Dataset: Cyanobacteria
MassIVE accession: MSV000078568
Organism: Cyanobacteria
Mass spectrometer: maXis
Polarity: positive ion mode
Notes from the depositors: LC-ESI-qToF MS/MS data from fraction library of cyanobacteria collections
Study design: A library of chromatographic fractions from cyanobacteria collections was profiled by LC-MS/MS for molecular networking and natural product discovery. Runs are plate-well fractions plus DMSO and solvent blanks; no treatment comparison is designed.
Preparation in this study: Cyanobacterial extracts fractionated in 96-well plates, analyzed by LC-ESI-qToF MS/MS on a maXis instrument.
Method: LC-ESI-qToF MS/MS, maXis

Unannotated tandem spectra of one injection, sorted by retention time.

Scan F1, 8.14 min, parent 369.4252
- 367.2739 | 18
- 367.1878 | 19
- 349.1831 | 14
- 345.2408 | 41
- 328.2289 | 40
- 327.2629 | 20
- 327.2279 | 100
- 317.1926 | 15
- 316.1834 | 16
- 300.2008 | 15
- 299.1957 | 20
- 258.2339 | 14
- 210.1187 | 14
- 151.1540 | 14

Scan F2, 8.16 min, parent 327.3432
- 325.2704 | 100
- 325.2121 | 74
- 321.1960 | 4
- 317.2000 | 5
- 311.2320 | 5
- 286.3098 | 6
- 207.1385 | 7
- 193.0636 | 4
- 163.1455 | 6

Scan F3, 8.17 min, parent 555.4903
- 537.2194 | 88
- 519.8680 | 84
- 494.3551 | 98
- 493.3380 | 79
- 485.2041 | 91
- 460.2130 | 93
- 451.2372 | 80
- 425.0905 | 79
- 405.1891 | 80
- 337.2039 | 100
- 296.2171 | 82
- 264.1902 | 80
- 263.2316 | 82
- 199.1100 | 84

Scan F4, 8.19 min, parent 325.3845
- 323.3189 | 100
- 323.2742 | 59
- 317.1958 | 62
- 305.1635 | 74
- 299.1898 | 90
- 294.1208 | 60
- 290.2128 | 72
- 280.7138 | 60
- 243.2371 | 68
- 204.1560 | 61
- 186.0283 | 62
- 162.1402 | 59
- 97.0623 | 61
- 94.1162 | 62

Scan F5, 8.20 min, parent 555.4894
- 553.3531 | 71
- 456.2760 | 71
- 412.2927 | 84
- 362.2841 | 70
- 349.2124 | 100
- 339.1420 | 79
- 325.1768 | 68
- 287.1935 | 70
- 266.2572 | 78
- 235.1314 | 71
- 233.1370 | 75
- 230.8699 | 79
- 173.0588 | 71
- 172.1073 | 84

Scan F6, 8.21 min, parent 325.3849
- 322.3162 | 69
- 319.1948 | 100
- 318.2090 | 66
- 305.8197 | 70
- 300.9259 | 65
- 293.0799 | 81
- 256.1489 | 68
- 255.1499 | 65
- 242.2008 | 71
- 187.0822 | 83
- 160.0988 | 70
- 144.8666 | 79
- 130.0006 | 62
- 96.0289 | 69

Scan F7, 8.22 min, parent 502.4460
- 476.2756 | 89
- 474.2852 | 100
- 471.2723 | 100
- 452.7576 | 97
- 436.4951 | 76
- 434.2323 | 74
- 393.1845 | 81
- 365.1784 | 76
- 329.2069 | 87
- 252.2208 | 87
- 250.1211 | 79
- 244.1091 | 79
- 146.0690 | 74
- 116.0507 | 98

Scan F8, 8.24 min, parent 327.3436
- 325.2705 | 100
- 325.2117 | 33
- 325.1635 | 5
- 296.1570 | 4

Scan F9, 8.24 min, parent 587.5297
- 585.4288 | 35
- 585.3407 | 100
- 583.9901 | 34
- 556.0573 | 32
- 552.3425 | 49
- 551.3352 | 54
- 535.2990 | 34
- 429.7075 | 33
- 334.1606 | 32
- 286.3200 | 34
- 226.0896 | 32
- 215.1751 | 30
- 140.0642 | 31
- 133.0975 | 36

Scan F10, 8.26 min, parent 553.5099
- 518.3356 | 53
- 515.2957 | 56
- 509.4073 | 66
- 505.2533 | 92
- 486.1928 | 63
- 485.1967 | 100
- 428.1817 | 59
- 417.4698 | 61
- 297.1349 | 59
- 257.3214 | 62
- 195.9955 | 53
- 189.1640 | 63
- 161.0211 | 64
- 158.0296 | 67

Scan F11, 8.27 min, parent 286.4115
- 284.2950 | 100
- 279.0890 | 45
- 268.2919 | 47
- 261.2404 | 50
- 243.2293 | 70
- 231.2344 | 46
- 229.2507 | 44
- 228.1343 | 46
- 224.8879 | 45
- 220.9337 | 47
- 201.0419 | 43
- 139.1400 | 51
- 131.0847 | 46
- 88.1105 | 46

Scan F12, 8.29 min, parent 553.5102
- 551.2560 | 93
- 521.2314 | 80
- 398.2221 | 75
- 359.1482 | 83
- 313.1414 | 80
- 296.1661 | 70
- 293.1126 | 75
- 267.1064 | 68
- 227.1882 | 100
- 205.1221 | 68
- 200.9542 | 80
- 187.0514 | 72
- 174.0331 | 92
- 141.0900 | 68
